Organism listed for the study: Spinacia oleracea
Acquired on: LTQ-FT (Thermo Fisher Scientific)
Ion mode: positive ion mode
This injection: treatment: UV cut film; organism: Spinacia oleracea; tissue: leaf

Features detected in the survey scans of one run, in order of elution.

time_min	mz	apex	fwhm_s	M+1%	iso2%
0.27	691.043	2.0e4	9	-	-
0.27	614.263	1.9e4	9	-	-
0.27	552.836	1.7e4	13	-	-
0.27	811.389	1.6e4	9	-	-
0.27	789.758	1.4e4	9	-	-
0.27	502.581	1.2e4	9	-	-
0.27	270.313	1.2e4	9	-	-
0.27	1105.642	1.2e4	7	-	-
0.27	625.278	1.2e4	9	-	-
0.27	921.380	1.2e4	20	-	-
0.27	394.886	1.1e4	11	-	-
0.27	425.263	1.1e4	11	-	-
0.27	270.143	1.0e4	9	-	-
0.27	808.410	9.8e3	9	-	-
0.27	812.917	9.8e3	9	-	-
0.27	570.326	9.5e3	11	-	-
0.27	626.347	9.4e3	9	-	-
0.27	829.391	9.2e3	9	156	-
0.45	405.458	2.4e4	11	-	-
0.45	304.640	1.8e4	32	-	-
0.45	270.313	1.1e4	6	-	-
0.45	818.416	9.6e3	11	-	-
0.45	614.282	9.2e3	11	-	-
0.45	691.063	9.0e3	13	-	-
0.45	808.411	8.1e3	11	35	-
0.45	822.412	8.1e3	124	-	-
1.25	308.001	1.2e4	184	-	-
1.33	304.640	1.2e4	37	-	-
2.44	304.640	8.5e3	122	-	-
3.80	309.998	8.9e3	44	12	-
3.80	304.640	8.8e3	19	18	-
3.93	810.388	1.8e4	11	84	-
3.93	405.207	1.8e4	11	-	-
3.93	405.458	1.3e4	11	-	-
5.25	405.207	2.0e4	11	-	-
5.25	821.911	1.8e4	70	20	-
5.25	405.458	1.7e4	11	-	-
5.25	304.640	1.3e4	43	20	-
5.25	203.098	1.1e4	14	25	-
5.25	1360.766	1.1e4	11	140	-
